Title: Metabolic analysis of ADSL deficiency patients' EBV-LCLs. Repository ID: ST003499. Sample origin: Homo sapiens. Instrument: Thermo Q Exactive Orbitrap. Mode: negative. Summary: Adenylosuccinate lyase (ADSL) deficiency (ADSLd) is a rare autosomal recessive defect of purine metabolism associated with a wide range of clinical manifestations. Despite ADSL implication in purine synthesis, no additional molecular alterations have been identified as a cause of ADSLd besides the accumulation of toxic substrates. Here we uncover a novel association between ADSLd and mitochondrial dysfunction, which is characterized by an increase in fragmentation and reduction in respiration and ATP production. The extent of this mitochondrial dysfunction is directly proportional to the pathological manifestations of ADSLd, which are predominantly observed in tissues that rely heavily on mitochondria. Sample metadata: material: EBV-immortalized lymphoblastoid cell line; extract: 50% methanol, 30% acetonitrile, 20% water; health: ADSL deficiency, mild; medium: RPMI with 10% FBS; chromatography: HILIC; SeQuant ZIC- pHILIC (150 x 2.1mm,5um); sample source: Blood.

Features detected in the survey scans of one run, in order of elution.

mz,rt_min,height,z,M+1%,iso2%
140.035,2.56,5.7e4,-,-,-
201.113,2.56,5.6e4,-,-,-
482.255,2.58,6.7e5,2,56,-
126.953,2.58,4.8e5,-,-,-
99.057,2.58,4.4e5,-,-,-
156.067,2.58,4.2e5,-,-,-
166.051,2.58,2.4e5,-,-,-
454.112,2.58,2.3e5,-,-,-
144.067,2.58,2.2e5,-,-,-
184.061,2.58,2.0e5,-,-,-
93.046,2.58,1.9e5,-,-,-
203.056,2.58,1.7e5,-,-,-
125.036,2.58,1.6e5,-,-,-
168.030,2.58,1.3e5,-,-,-
189.077,2.58,1.3e5,-,-,-
193.062,2.58,1.2e5,-,-,-
145.014,2.58,1.2e5,-,-,-
215.056,2.58,1.2e5,-,-,-
95.025,2.58,1.2e5,-,-,-
470.255,2.58,9.5e4,-,-,-
113.036,2.58,7.7e4,-,-,-
126.056,2.58,7.6e4,-,-,-
243.124,2.58,6.5e4,-,-,-
154.942,2.58,6.4e4,-,-,-
96.960,2.58,6.2e4,-,-,-
111.009,2.58,5.5e4,-,-,-
180.813,2.60,1.8e5,-,-,-
481.248,2.60,1.5e5,2,64,-
232.083,2.60,1.4e5,-,-,-
162.023,2.60,1.4e5,-,-,-
495.262,2.60,1.2e5,-,-,-
139.051,2.60,1.1e5,-,-,-
201.088,2.60,1.1e5,-,-,-
134.865,2.60,1.0e5,-,-,-
494.256,2.60,1.0e5,-,-,-
225.113,2.60,6.1e4,-,-,-
192.034,2.62,4.6e5,-,-,-
178.815,2.62,3.7e5,-,-,-
125.900,2.62,2.1e5,-,-,-
172.098,2.62,1.0e5,-,-,-
154.015,2.62,8.3e4,-,-,-
226.761,2.62,5.9e4,-,-,-
176.817,2.64,2.4e5,-,-,-
87.009,2.67,4.1e5,-,-,-
213.053,2.67,7.6e4,-,-,-
115.051,2.67,5.8e4,-,-,-
94.992,2.67,5.3e4,-,-,-
150.056,2.69,1.0e5,-,-,-
192.088,2.71,2.0e5,-,-,-
195.906,2.71,1.7e5,-,-,-
274.012,2.71,6.2e4,-,-,-
94.977,2.71,5.1e4,-,-,-
102.056,2.75,6.4e5,1,5,-
269.213,2.75,6.8e4,-,-,-
83.036,2.75,6.0e4,-,-,-
125.900,2.77,2.0e5,-,-,-
118.051,2.77,6.9e4,-,-,-
133.051,2.79,1.3e5,-,-,-
198.041,2.79,1.1e5,-,-,-
200.002,2.79,8.0e4,-,-,-
298.030,2.79,5.5e4,-,-,-
94.992,2.81,6.1e4,-,-,-
281.099,2.83,1.8e5,-,-,-
312.012,2.83,1.0e5,-,-,-
219.186,2.83,9.7e4,-,-,-
392.069,2.83,6.7e4,-,-,-
310.878,2.83,5.4e4,-,-,-
102.056,2.86,6.0e5,-,-,-
178.051,2.86,6.0e5,-,-,-
162.077,2.86,5.1e5,1,9,-
73.030,2.86,5.0e5,-,-,-
125.900,2.86,2.4e5,-,-,-
185.013,2.86,7.4e4,-,-,-
154.947,2.88,2.8e5,-,-,-
300.028,2.88,6.1e4,-,-,-
204.088,2.88,5.4e4,-,-,-
179.035,2.92,2.2e5,-,-,-
110.976,2.94,1.3e5,-,-,-
202.072,2.94,7.0e4,-,-,-
230.140,2.94,6.0e4,-,-,-
194.940,2.94,5.8e4,-,-,-
103.999,2.96,6.0e5,-,-,-
154.037,2.96,7.6e4,-,-,-
144.030,2.96,6.6e4,-,-,-
80.917,2.98,2.7e5,-,-,-
88.040,2.98,2.3e5,-,-,-
125.900,2.98,2.0e5,-,-,-
240.085,2.98,9.9e4,-,-,-
219.186,2.98,9.7e4,-,-,-
174.955,3.00,1.4e5,-,-,-
220.108,3.00,6.5e4,-,-,-
180.034,3.02,1.1e5,-,-,-
219.187,3.05,1.3e5,-,-,-
225.088,3.05,5.5e4,-,-,-
192.911,3.05,5.2e4,-,-,-
267.160,3.07,5.3e4,-,-,-
170.997,3.09,6.6e5,-,-,-
219.167,3.09,8.5e4,-,-,-
125.900,3.11,1.6e5,-,-,-
84.991,3.11,5.3e4,-,-,-
173.045,3.13,5.6e5,1,10,-
329.086,3.15,2.4e5,-,-,-
266.090,3.17,2.3e5,-,-,-
346.016,3.17,9.8e4,-,-,-
312.915,3.17,9.7e4,-,-,-
89.016,3.17,6.3e4,-,-,-
189.040,3.17,5.4e4,-,-,-
76.970,3.19,2.6e5,-,-,-
348.014,3.19,1.3e5,-,-,-
243.081,3.19,6.5e4,-,-,-
103.999,3.21,5.9e5,-,-,-
196.029,3.21,1.9e5,-,-,-
142.051,3.21,1.7e5,-,-,-
206.950,3.21,1.3e5,-,-,-
252.884,3.21,1.1e5,-,-,-
272.922,3.21,7.6e4,-,-,-
148.007,3.21,7.4e4,-,-,-
78.919,3.24,2.6e5,-,-,-
129.019,3.24,2.3e5,-,-,-
268.925,3.24,8.2e4,-,-,-
233.924,3.24,5.8e4,-,-,-
94.977,3.24,5.8e4,-,-,-
196.903,3.24,5.6e4,-,-,-
166.018,3.26,6.8e5,-,-,-
173.957,3.26,2.7e5,-,-,-
82.954,3.26,2.0e5,-,-,-
102.056,3.28,6.4e5,-,-,-
73.030,3.28,5.5e5,-,-,-
89.021,3.28,2.9e5,-,-,-
89.020,3.28,1.2e5,-,-,-
283.079,3.28,6.0e4,-,-,-
89.012,3.28,5.2e4,-,-,-
228.932,3.30,5.4e5,-,-,-
307.112,3.30,1.6e5,-,-,-
272.883,3.30,1.1e5,-,-,-
84.951,3.30,7.3e4,-,-,-
186.046,3.32,2.3e5,-,-,-
400.868,3.32,1.6e5,-,-,-
371.066,3.32,5.6e4,-,-,-
221.012,3.34,3.3e5,-,-,-
259.996,3.34,5.9e4,-,-,-
95.980,3.36,4.1e5,-,-,-
94.030,3.36,1.1e5,-,-,-
257.999,3.36,5.3e4,-,-,-
80.917,3.38,2.6e5,-,-,-
232.925,3.38,2.6e5,-,-,-
76.970,3.38,2.6e5,-,-,-
290.030,3.38,7.0e4,-,-,-
241.068,3.38,5.8e4,-,-,-
178.072,3.40,2.3e5,-,-,-
78.919,3.40,2.2e5,-,-,-
225.972,3.40,1.2e5,-,-,-
219.209,3.40,8.7e4,-,-,-
156.943,3.40,6.7e4,-,-,-
191.056,3.40,6.2e4,-,-,-
151.076,3.40,5.4e4,-,-,-
89.034,3.42,1.6e5,-,-,-
219.186,3.42,1.1e5,-,-,-
377.983,3.42,9.0e4,-,-,-
183.103,3.42,7.1e4,-,-,-
89.037,3.42,6.4e4,-,-,-
89.027,3.45,3.1e5,-,-,-
156.963,3.45,1.6e5,-,-,-
227.970,3.45,1.1e5,-,-,-
209.042,3.45,1.1e5,-,-,-
147.049,3.45,8.5e4,-,-,-
283.155,3.45,7.3e4,-,-,-
275.088,3.45,6.2e4,-,-,-
89.001,3.45,5.9e4,-,-,-
207.087,3.45,5.1e4,-,-,-
167.035,3.45,5.1e4,-,-,-
89.016,3.47,2.9e5,-,-,-
76.970,3.47,2.4e5,-,-,-
219.143,3.47,6.9e4,-,-,-
170.090,3.47,5.1e4,-,-,-
102.056,3.49,6.2e5,-,-,-
123.902,3.49,6.2e5,-,-,-
112.052,3.49,5.4e5,-,-,-
89.034,3.49,2.2e5,-,-,-
244.906,3.49,6.9e4,-,-,-
163.040,3.49,5.5e4,-,-,-
201.088,3.49,5.0e4,-,-,-
115.040,3.51,4.4e5,-,-,-
90.971,3.51,1.7e5,-,-,-
127.015,3.53,5.1e4,-,-,-
89.016,3.55,2.3e5,-,-,-
190.072,3.55,1.9e5,-,-,-
101.981,3.55,8.1e4,-,-,-
219.206,3.55,6.6e4,-,-,-
94.993,3.55,5.1e4,-,-,-
235.954,3.57,3.8e5,-,-,-
115.004,3.57,1.8e5,-,-,-
219.186,3.59,1.1e5,-,-,-
253.068,3.59,7.5e4,-,-,-
189.077,3.59,5.4e4,-,-,-
358.147,3.61,6.3e4,-,-,-
129.039,3.63,4.8e5,-,-,-
125.900,3.63,2.2e5,-,-,-
211.057,3.63,1.7e5,-,-,-
148.062,3.66,5.9e5,1,5,-
120.067,3.66,1.4e5,-,-,-
313.931,3.66,1.2e5,-,-,-
249.049,3.66,1.2e5,-,-,-
444.199,3.68,1.2e5,-,-,-
283.155,3.68,5.0e4,-,-,-
204.064,3.70,7.5e4,-,-,-
215.838,3.70,6.1e4,-,-,-
236.953,3.70,5.0e4,-,-,-
84.009,3.72,7.3e5,-,-,-
306.058,3.72,4.2e5,1,13,-
243.062,3.72,1.7e5,-,-,-
205.832,3.72,9.6e4,-,-,-
116.935,3.72,9.0e4,-,-,-
283.078,3.72,8.2e4,-,-,-
338.037,3.72,5.4e4,-,-,-
128.021,3.74,9.1e4,-,-,-
147.045,3.76,6.5e4,-,-,-
73.030,3.78,5.0e5,-,-,-
115.040,3.78,4.4e5,-,-,-
237.092,3.78,3.8e5,-,-,-
128.030,3.78,2.3e5,-,-,-
166.040,3.78,5.5e4,-,-,-
108.046,3.78,5.1e4,-,-,-
129.019,3.80,2.6e5,-,-,-
135.066,3.80,1.4e5,-,-,-
114.936,3.80,1.2e5,-,-,-
372.105,3.80,8.7e4,-,-,-
128.020,3.82,2.1e5,-,-,-
361.946,3.82,1.2e5,-,-,-
128.017,3.82,1.1e5,-,-,-
94.993,3.82,5.9e4,-,-,-
128.029,3.84,2.9e5,-,-,-
71.014,3.84,9.2e4,-,-,-
234.000,3.87,7.5e4,-,-,-
268.079,3.89,3.5e5,-,-,-
127.995,3.89,1.0e5,-,-,-
128.048,3.89,9.2e4,-,-,-
130.087,3.91,4.4e5,-,-,-
73.029,3.91,4.4e5,-,-,-
129.032,3.91,2.3e5,-,-,-
152.002,3.91,9.0e4,-,-,-
151.021,3.91,8.2e4,-,-,-
129.041,3.91,7.0e4,-,-,-
112.999,3.91,5.5e4,-,-,-
85.030,3.93,4.3e5,-,-,-
128.031,3.93,4.3e5,-,-,-
339.123,3.93,1.0e5,-,-,-
238.095,3.93,5.3e4,-,-,-
255.982,3.95,3.5e5,-,-,-
128.050,3.95,3.5e5,-,-,-
334.126,3.95,2.1e5,-,-,-
301.042,3.95,1.6e5,-,-,-
114.936,3.95,1.5e5,-,-,-
428.988,3.95,5.9e4,-,-,-
225.077,3.95,5.7e4,-,-,-
281.140,3.95,5.5e4,-,-,-
128.040,3.97,6.1e5,1,13,82
190.010,3.97,5.5e5,1,12,-
323.024,3.97,1.6e5,-,-,-
135.031,3.97,1.4e5,-,-,-
205.083,3.97,1.1e5,-,-,-
285.009,3.97,6.8e4,-,-,-
160.849,3.97,6.1e4,-,-,-
128.019,3.99,2.8e5,-,-,-
287.007,3.99,8.7e4,-,-,-
333.131,3.99,5.2e4,-,-,-
115.004,4.01,3.1e5,-,-,-
128.042,4.01,2.7e5,-,-,-
227.961,4.01,2.1e5,-,-,-
114.936,4.01,1.3e5,-,-,-
128.046,4.01,1.1e5,-,-,-
226.761,4.01,6.9e4,-,-,-
178.815,4.03,4.1e5,-,-,-
257.078,4.03,3.2e5,-,-,-
125.900,4.03,2.5e5,-,-,-
132.868,4.03,1.4e5,-,-,-
349.126,4.03,9.1e4,-,-,-
147.066,4.03,6.5e4,-,-,-
122.072,4.03,5.1e4,-,-,-
129.056,4.06,4.1e5,-,-,-
80.012,4.06,4.0e5,-,-,-
129.032,4.06,3.1e5,-,-,-
379.978,4.06,1.6e5,-,-,-
110.000,4.06,1.5e5,-,-,-
224.023,4.06,9.4e4,-,-,-
100.004,4.06,8.9e4,-,-,-
308.099,4.06,6.1e4,-,-,-
298.047,4.06,5.8e4,-,-,-
102.056,4.08,5.9e5,-,-,-
303.000,4.08,1.2e5,-,-,-
116.929,4.10,4.4e5,-,-,-
180.813,4.10,2.2e5,-,-,-
212.018,4.10,2.0e5,-,-,-
219.164,4.10,1.3e5,-,-,-
128.026,4.10,1.3e5,-,-,-
303.998,4.10,1.1e5,-,-,-
363.017,4.10,8.5e4,-,-,-
241.108,4.10,7.2e4,-,-,-
110.036,4.10,5.9e4,-,-,-
140.986,4.12,2.0e5,-,-,-
218.086,4.12,1.2e5,-,-,-
280.064,4.12,1.2e5,-,-,-
128.074,4.12,8.4e4,-,-,-
128.021,4.14,3.6e5,-,-,-
125.900,4.14,2.4e5,-,-,-
80.917,4.14,2.1e5,-,-,-
295.974,4.14,1.6e5,-,-,-
176.056,4.14,1.3e5,-,-,-
226.083,4.14,1.1e5,-,-,-
175.061,4.14,1.1e5,-,-,-
128.053,4.14,1.0e5,-,-,-
317.079,4.14,8.7e4,-,-,-
401.939,4.14,6.5e4,-,-,-
219.141,4.14,6.2e4,-,-,-
366.167,4.14,6.1e4,-,-,-
251.148,4.14,5.6e4,-,-,-
176.817,4.16,2.5e5,-,-,-
155.010,4.16,1.8e5,-,-,-
128.023,4.16,1.3e5,-,-,-
103.015,4.16,7.4e4,-,-,-
125.061,4.16,7.0e4,-,-,-
166.040,4.16,6.0e4,-,-,-
219.186,4.18,1.2e5,-,-,-
264.161,4.18,8.5e4,-,-,-
171.041,4.20,1.4e5,-,-,-
129.019,4.22,2.8e5,-,-,-
297.070,4.22,1.9e5,-,-,-
281.112,4.22,9.1e4,-,-,-
206.103,4.22,6.4e4,-,-,-
219.088,4.22,5.9e4,-,-,-
94.977,4.22,5.0e4,-,-,-
129.056,4.24,4.3e5,-,-,-
183.139,4.24,6.0e4,-,-,-
177.040,4.24,5.3e4,-,-,-
130.092,4.27,7.4e4,-,-,-
177.034,4.27,6.7e4,-,-,-
97.030,4.27,6.6e4,-,-,-
80.917,4.29,2.4e5,-,-,-
168.028,4.29,2.1e5,-,-,-
99.009,4.29,7.4e4,-,-,-
116.035,4.31,7.2e5,-,-,-
73.030,4.31,5.0e5,-,-,-
104.035,4.31,1.9e5,-,-,-
126.020,4.31,1.5e5,-,-,-
130.095,4.31,8.8e4,-,-,-
120.046,4.31,6.7e4,-,-,-
146.038,4.31,5.4e4,-,-,-
98.025,4.33,6.6e5,-,-,-
187.072,4.33,3.6e5,-,-,-
273.992,4.33,5.9e4,-,-,-
146.051,4.35,1.1e5,-,-,-
208.029,4.35,8.6e4,-,-,-
219.161,4.35,5.7e4,-,-,-
144.030,4.37,2.9e5,-,-,-
231.024,4.37,2.5e5,-,-,-
176.002,4.37,1.4e5,-,-,-
197.082,4.37,7.8e4,-,-,-
147.043,4.37,7.0e4,-,-,-
70.030,4.37,5.5e4,-,-,-
320.011,4.39,2.9e5,-,-,-
173.057,4.39,7.8e4,-,-,-
348.092,4.39,6.0e4,-,-,-
201.113,4.39,5.4e4,-,-,-
131.091,4.41,5.1e5,-,-,-
189.040,4.41,2.9e5,-,-,-
160.061,4.41,1.1e5,-,-,-
134.865,4.41,9.0e4,-,-,-
264.109,4.41,6.9e4,-,-,-
202.109,4.41,6.8e4,-,-,-
94.993,4.41,5.7e4,-,-,-
158.119,4.41,5.5e4,-,-,-
165.077,4.43,1.3e5,-,-,-
315.058,4.43,6.7e4,-,-,-
397.989,4.43,5.8e4,-,-,-
73.030,4.46,4.5e5,-,-,-
146.052,4.46,1.1e5,-,-,-
192.034,4.46,1.0e5,-,-,-
160.098,4.46,6.7e4,-,-,-
244.171,4.46,5.6e4,-,-,-
98.025,4.48,6.2e5,-,-,-
208.020,4.48,8.0e4,-,-,-
84.045,4.48,6.4e4,-,-,-
283.069,4.48,5.3e4,-,-,-
136.863,4.48,5.0e4,-,-,-
102.056,4.50,6.6e5,-,-,-
74.025,4.50,3.5e5,-,-,-
167.035,4.50,7.8e4,-,-,-
146.064,4.50,7.0e4,-,-,-
315.081,4.50,6.8e4,-,-,-
156.943,4.50,6.2e4,-,-,-
139.076,4.50,5.2e4,-,-,-
249.109,4.50,5.2e4,-,-,-
159.030,4.50,5.2e4,-,-,-
85.030,4.52,4.4e5,-,-,-
125.900,4.52,2.1e5,-,-,-
119.035,4.52,1.6e5,-,-,-
114.936,4.52,1.4e5,-,-,-
310.126,4.52,5.9e4,-,-,-
146.054,4.52,5.2e4,-,-,-
124.991,4.54,3.2e5,-,-,-
